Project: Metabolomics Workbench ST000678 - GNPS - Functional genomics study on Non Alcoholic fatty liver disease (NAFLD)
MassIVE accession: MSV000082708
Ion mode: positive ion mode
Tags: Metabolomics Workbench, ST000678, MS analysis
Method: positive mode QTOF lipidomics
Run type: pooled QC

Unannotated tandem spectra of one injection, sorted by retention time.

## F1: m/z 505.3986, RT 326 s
strong (>30%): 505.3988
medium (5-30%): 59.0629 445.3721
weak (<5%): 167.0670 463.3913

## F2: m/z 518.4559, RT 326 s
strong (>30%): 518.4627
medium (5-30%): 88.1120 159.0627 381.2987 483.3706
weak (<5%): 431.3440 431.3586

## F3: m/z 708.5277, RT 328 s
strong (>30%): 708.5356
medium (5-30%): 506.4959 525.5159 649.4883
weak (<5%): 88.1121 184.0711 184.0814 429.2409 430.2474 430.3808 488.4708 488.4853 678.9937

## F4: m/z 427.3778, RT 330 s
strong (>30%): 185.1163 297.2516 410.4044 427.3745
medium (5-30%): 121.1001 139.1186 165.1000 410.3460
weak (<5%): 85.1011 203.1255

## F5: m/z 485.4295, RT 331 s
strong (>30%): 485.4306
medium (5-30%): 59.0622 450.4400 467.3345
weak (<5%): 123.0463 407.2640 450.3905 467.3537

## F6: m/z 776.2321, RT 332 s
strong (>30%): 355.0698 371.1013 776.2313
medium (5-30%): 223.0637 266.9990 281.0506 297.0809 341.0174 429.0888 445.1196 503.1068 519.1349 741.1942
weak (<5%): 147.0650 207.0304 221.0854 389.1130 415.0356 593.4532 717.4443

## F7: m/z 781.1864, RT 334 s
strong (>30%): 781.1912
medium (5-30%): 184.0732
weak (<5%): 185.0764 283.0510 357.0593 357.0741 358.0649 372.1065 373.1025 374.0930 375.0993 448.1327 746.1923

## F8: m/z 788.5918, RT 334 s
strong (>30%): 730.5396 788.5882
medium (5-30%): 184.0739
weak (<5%): 599.5024

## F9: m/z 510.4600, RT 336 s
strong (>30%): 510.4604
medium (5-30%): 59.0623 461.4042 469.3267 475.4519 493.3863 493.4606 493.4790
weak (<5%): 88.1145 104.1124 119.0264 123.1201 267.2224 267.2685 437.3640 452.4017 469.3590 469.3802 475.4157 492.4441 492.4881 493.3165 493.4105 493.4309

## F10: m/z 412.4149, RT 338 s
strong (>30%): 412.4164
medium (5-30%): 212.2354 227.1982 230.2417 395.3555 395.3850
weak (<5%): 227.2107

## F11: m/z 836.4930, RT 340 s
strong (>30%): 778.5350 836.4943
medium (5-30%): 184.0711 429.3729 719.4604 818.6163
weak (<5%): 165.0934 595.4545 653.4899 695.4737 776.4584 777.4754 777.5013 801.1497 801.6012 818.5759 833.8803

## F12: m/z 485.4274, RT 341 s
strong (>30%): 59.0632 485.4249
medium (5-30%): 468.4530

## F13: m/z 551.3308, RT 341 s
strong (>30%): 439.1964 551.3343
medium (5-30%): 327.0674 383.1504 495.2685
weak (<5%): 327.0865 383.1327 469.3384

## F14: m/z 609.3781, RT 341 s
strong (>30%): 592.4669 609.3814
medium (5-30%): 592.2447
weak (<5%): 59.0627 149.0971

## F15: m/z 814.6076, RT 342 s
strong (>30%): 756.5527
medium (5-30%): 184.0730
weak (<5%): 631.4728 755.4607

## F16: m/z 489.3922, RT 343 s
strong (>30%): 429.3720 489.3897
medium (5-30%): 177.0921
weak (<5%): 131.0862 137.0966 149.0968 151.0735 165.0935 191.1404 203.1761 233.1496 247.1707 289.2213 303.2302 317.2445 331.2592 359.2969 373.3182 383.3618 401.3461 401.3783 411.3546

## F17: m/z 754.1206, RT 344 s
strong (>30%): 184.0744 666.4952 703.5712 704.5771 705.5770 725.5369 725.5685 726.5461 726.5697 727.5668 745.4847
medium (5-30%): 524.3222 542.4843 619.4881 620.4651 620.4844 667.4785 668.5063 704.5981 705.5965 727.6024 743.4417 744.4503 744.4965
weak (<5%): 185.0795 666.4588

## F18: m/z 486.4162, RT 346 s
strong (>30%): 253.2880 353.3068 469.3904 486.4115
medium (5-30%): 57.0721 71.0873 99.1174 101.0226 169.1956 199.0956
weak (<5%): 85.1071 99.0814 127.1445 141.1614 183.2129 197.2310 451.4242

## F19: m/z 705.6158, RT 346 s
strong (>30%): 184.0732 185.0762
medium (5-30%): 186.0776 687.5714
weak (<5%): 124.9998 703.3301

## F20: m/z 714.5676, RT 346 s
strong (>30%): 184.0738 666.4835 703.5740
medium (5-30%): 542.4909 573.4931 685.0323
weak (<5%): 502.4908 520.5203

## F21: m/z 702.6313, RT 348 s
strong (>30%): 184.0724
medium (5-30%): 685.5616
weak (<5%): 125.0023

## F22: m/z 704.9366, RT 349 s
strong (>30%): 184.0733
medium (5-30%): 185.0766 686.5691
weak (<5%): 125.0001 702.3357

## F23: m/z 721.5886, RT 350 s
strong (>30%): 721.5836
medium (5-30%): 184.0701
weak (<5%): 336.2349 336.3184 385.2707 580.5323 719.2232

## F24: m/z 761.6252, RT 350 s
strong (>30%): 703.5737
medium (5-30%): 184.0722 761.6243

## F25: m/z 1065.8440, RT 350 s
strong (>30%): 703.5793 725.5513
medium (5-30%): 184.0735 542.4859 666.4674 1065.8392
weak (<5%): 666.4980 725.5180 726.5510 783.5718

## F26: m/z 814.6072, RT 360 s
strong (>30%): 184.0719 756.5559
medium (5-30%): 631.5162 673.5198 729.4824 754.5323
weak (<5%): 629.5551 796.6072

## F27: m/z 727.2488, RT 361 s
strong (>30%): 544.4996 668.4835
weak (<5%): 59.0621

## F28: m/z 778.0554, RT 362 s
strong (>30%): 727.5966 732.5435 732.5909
medium (5-30%): 727.5638 778.0646
weak (<5%): 371.1072

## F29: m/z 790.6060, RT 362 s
strong (>30%): 732.5506
medium (5-30%): 184.0720 369.3502
weak (<5%): 404.3882 649.5208

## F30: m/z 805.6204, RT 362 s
strong (>30%): 805.6121
medium (5-30%): 184.0726 622.4866 746.4936
weak (<5%): 413.2666 496.3400 645.4962 782.5628 782.5793 787.5885 803.9858 804.0268 804.0515
